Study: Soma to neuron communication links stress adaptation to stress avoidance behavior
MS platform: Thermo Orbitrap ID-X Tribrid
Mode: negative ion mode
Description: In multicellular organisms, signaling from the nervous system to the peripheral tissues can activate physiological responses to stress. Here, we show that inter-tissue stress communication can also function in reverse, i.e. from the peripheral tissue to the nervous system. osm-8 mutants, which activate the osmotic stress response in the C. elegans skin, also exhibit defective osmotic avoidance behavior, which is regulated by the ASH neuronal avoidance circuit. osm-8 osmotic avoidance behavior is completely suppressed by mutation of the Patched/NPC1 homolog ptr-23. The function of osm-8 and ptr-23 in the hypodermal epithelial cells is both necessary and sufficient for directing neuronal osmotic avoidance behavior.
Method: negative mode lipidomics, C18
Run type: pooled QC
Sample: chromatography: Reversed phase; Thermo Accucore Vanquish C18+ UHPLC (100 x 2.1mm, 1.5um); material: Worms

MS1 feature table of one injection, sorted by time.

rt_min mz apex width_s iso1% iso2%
1.37 498.2622 2.3e5 8 26 -
1.37 355.1395 9.7e4 32 - -
1.37 448.0631 6.4e4 17 - -
1.42 267.1963 1.5e5 20 - -
1.42 487.2331 5.8e4 12 - -
1.44 474.2621 2.1e5 9 - -
1.47 360.0457 1.4e5 12 - -
1.47 361.0440 1.0e5 12 - -
1.49 574.3147 1.3e5 14 31 -
1.49 547.0767 1.2e5 12 - -
1.52 314.0773 7.6e4 15 - -
1.52 494.2883 6.7e4 12 - -
1.52 447.0831 5.5e4 12 - -
1.54 450.2622 2.8e5 9 24 -
1.57 467.2432 2.0e5 17 32 -
1.57 428.2075 7.0e4 6 - -
1.57 296.1137 5.5e4 6 - -
1.59 315.1963 3.3e5 17 21 -
1.59 379.1431 2.1e5 14 - -
1.59 442.1386 1.9e5 14 - -
1.59 297.0470 1.6e5 14 - -
1.59 415.1196 1.4e5 14 - -
1.59 439.1643 1.0e5 14 - -
1.59 525.2009 8.3e4 9 31 -
1.59 334.9194 5.8e4 12 - -
1.59 362.1317 5.8e4 15 - -
1.59 315.0753 5.6e4 12 - -
1.59 539.2165 5.4e4 9 - -
1.59 417.1166 5.3e4 12 - -
1.59 394.9404 5.3e4 11 - -
1.62 313.0783 4.2e5 14 - -
1.62 493.1359 7.3e4 14 - -
1.64 455.3374 9.4e4 21 - -
1.64 326.2335 6.9e4 15 - -
1.64 550.3145 4.9e4 11 - -
1.67 293.0700 2.5e5 14 - -
1.67 754.3928 8.7e4 24 - -
1.70 311.1685 1.2e5 12 - -
1.70 350.2333 8.4e4 14 - -
1.70 463.1652 5.1e4 12 - -
1.72 508.0616 6.4e4 11 - -
1.75 507.0303 2.4e5 24 45 -
1.75 445.0659 2.1e5 20 25 -
1.75 476.2779 1.1e5 6 - -
1.75 301.2171 1.0e5 14 - -
1.75 453.1564 8.9e4 14 - -
1.75 313.1808 6.5e4 11 - -
1.75 575.1081 5.3e4 8 - -
1.75 376.1690 4.9e4 72 - -
1.77 602.3368 1.6e5 14 33 -
1.77 526.2934 8.7e4 12 - -
1.77 586.3150 5.6e4 11 - -
1.80 314.2335 4.6e5 12 21 -
1.80 603.3033 5.8e4 17 - -
1.80 522.1136 5.5e4 21 - -
1.80 333.2281 5.4e4 9 - -
1.82 373.0448 2.7e5 15 - -
1.82 319.2277 2.5e5 26 24 -
1.82 283.0794 5.8e4 21 - -
1.82 485.2755 5.1e4 32 - -
1.85 538.3145 1.8e5 9 31 -
1.85 682.3331 1.5e5 14 33 -
1.85 475.1143 1.4e5 6 - -
1.85 580.2655 1.3e5 11 - -
1.85 589.2862 5.4e4 84 - -
1.87 302.2335 3.0e5 11 - -
1.87 698.3668 1.1e5 23 47 -
1.87 491.2129 5.6e4 119 - -
1.90 383.1380 3.9e5 12 - -
1.90 324.1163 1.5e5 11 - -
1.92 317.2120 2.3e5 35 27 -
1.92 421.2262 1.7e5 9 - -
1.98 474.2622 4.0e5 11 20 -
1.98 464.2778 1.4e5 8 - -
1.98 436.2467 1.4e5 6 - -
1.98 276.1604 8.1e4 11 - -
1.98 340.2490 6.8e4 11 - -
1.98 305.1240 5.2e4 64 - -
1.98 302.9848 4.9e4 21 - -
1.98 397.2232 4.8e4 46 - -
2.00 462.2623 1.0e5 6 - -
2.03 293.2121 3.1e5 17 23 -
2.03 526.3145 1.9e5 12 32 -
2.03 526.2574 1.2e5 8 - -
2.03 303.1534 1.1e5 12 - -
2.03 501.0991 1.1e5 15 - -
2.03 564.3302 8.5e4 11 - -
2.05 405.2489 6.8e4 23 - -
2.05 365.1093 6.2e4 17 - -
2.08 376.2489 1.7e5 14 27 -
2.08 357.2067 5.2e4 14 - -
2.08 513.1285 4.7e4 15 - -
2.10 473.2830 2.8e5 34 37 -
2.10 325.1841 1.3e5 17 - -
2.10 644.4023 6.8e4 26 - -
2.10 288.9942 4.7e4 49 - -
2.13 424.2466 2.4e5 8 - -
2.13 346.1445 1.3e5 14 - -
2.13 980.5124 5.2e4 65 - -
2.15 450.2623 2.6e5 8 - -
